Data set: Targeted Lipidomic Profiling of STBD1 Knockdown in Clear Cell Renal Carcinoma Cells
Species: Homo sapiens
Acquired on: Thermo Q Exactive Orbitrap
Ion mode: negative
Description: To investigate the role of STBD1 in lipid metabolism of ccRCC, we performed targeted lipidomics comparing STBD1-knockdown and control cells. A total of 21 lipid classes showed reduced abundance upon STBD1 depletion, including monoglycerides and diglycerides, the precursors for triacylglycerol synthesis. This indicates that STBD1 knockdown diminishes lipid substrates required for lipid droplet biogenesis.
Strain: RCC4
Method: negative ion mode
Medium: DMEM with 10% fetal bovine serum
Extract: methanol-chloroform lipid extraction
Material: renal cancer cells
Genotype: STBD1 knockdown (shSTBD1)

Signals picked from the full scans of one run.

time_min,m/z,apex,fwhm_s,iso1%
12.07,778.567,1.4e5,8,-
12.07,995.664,9.8e4,11,65
12.07,698.510,6.5e4,6,-
12.07,1131.641,3.0e4,13,68
12.07,924.548,2.6e4,13,-
12.07,1199.627,2.3e4,8,-
12.10,824.618,9.8e4,13,54
12.10,1072.714,6.2e4,6,-
12.10,806.613,5.3e4,6,73
12.10,1063.653,5.1e4,13,69
12.10,1036.751,4.0e4,6,-
12.10,1095.745,3.6e4,5,-
12.10,1053.625,2.9e4,6,-
12.10,796.548,1.9e4,11,-
12.10,832.646,1.7e4,6,-
12.10,285.909,1.3e4,10,-
12.12,789.611,6.0e4,6,-
12.12,901.665,5.0e4,13,54
12.12,810.528,1.8e4,26,-
12.12,1037.638,1.8e4,8,-
12.12,257.820,1.6e4,13,-
12.12,884.640,1.4e4,12,-
12.15,947.660,7.0e4,6,59
12.15,325.863,1.9e4,13,-
12.15,265.851,1.6e4,16,-
12.15,207.837,1.5e4,10,-
12.18,248.984,3.2e4,54,-
12.18,745.559,1.9e4,26,-
12.18,231.871,1.6e4,11,-
12.18,279.857,1.6e4,31,-
12.18,205.840,1.5e4,13,-
12.18,459.885,1.3e4,12,-
12.20,1221.822,9.0e4,8,68
12.20,744.591,4.2e4,20,40
12.20,768.593,2.4e4,20,-
12.20,859.628,2.2e4,21,-
12.20,697.545,2.1e4,8,-
12.23,1206.811,1.0e5,8,72
12.23,871.696,3.1e4,20,54
12.23,782.610,3.1e4,8,-
12.23,1175.818,1.8e4,7,-
12.23,939.687,1.6e4,18,-
12.26,716.622,3.1e4,5,-
12.26,808.626,2.5e4,7,-
12.26,771.641,2.2e4,7,-
12.29,656.577,1.8e5,7,-
12.29,845.679,1.2e5,12,-
12.29,683.596,9.6e4,20,43
12.29,780.583,7.7e4,8,56
12.29,696.616,3.0e4,7,-
12.29,700.528,2.4e4,16,-
12.29,243.124,1.8e4,51,-
12.29,435.895,1.8e4,46,-
12.29,257.140,1.5e4,23,-
12.29,438.874,1.3e4,13,-
12.31,892.608,1.5e5,7,46
12.31,1134.788,1.3e5,7,62
12.31,914.646,1.3e5,7,76
12.31,810.682,1.3e5,7,68
12.31,1238.753,1.2e5,7,70
12.31,895.699,1.1e5,7,-
12.31,754.568,1.1e5,7,61
12.31,1384.757,1.1e5,8,73
12.31,933.692,7.1e4,8,65
12.31,1306.742,6.0e4,7,75
12.31,1197.784,5.6e4,8,62
12.31,1452.746,5.2e4,7,-
12.31,982.634,4.7e4,7,56
12.31,955.606,3.7e4,7,-
12.31,1024.600,3.6e4,6,-
12.31,1265.768,3.4e4,7,-
12.31,1060.652,3.3e4,7,-
12.31,674.510,3.3e4,7,-
12.31,945.578,3.1e4,7,-
12.31,676.507,2.8e4,7,-
12.31,882.688,2.5e4,7,-
12.31,986.642,2.5e4,7,-
12.31,373.224,2.3e4,51,-
12.31,900.715,2.2e4,11,-
12.31,1264.756,2.1e4,7,-
12.31,872.567,1.8e4,49,-
12.31,253.145,1.8e4,36,-
12.31,440.890,1.8e4,44,-
12.31,220.877,1.8e4,23,-
12.31,213.015,1.7e4,56,-
12.31,1443.719,1.5e4,6,-
12.31,433.875,1.5e4,16,-
12.31,323.910,1.4e4,51,-
12.31,217.144,1.4e4,16,-
12.31,313.202,1.3e4,28,-
12.31,283.228,1.3e4,29,-
12.34,784.667,1.2e5,7,-
12.34,637.590,3.4e4,6,-
12.34,430.927,2.9e4,59,-
12.34,536.885,2.6e4,64,-
12.34,238.892,2.2e4,41,-
12.34,604.872,2.0e4,54,-
12.34,512.167,1.8e4,23,-
12.34,269.176,1.8e4,34,-
12.34,883.706,1.7e4,11,-
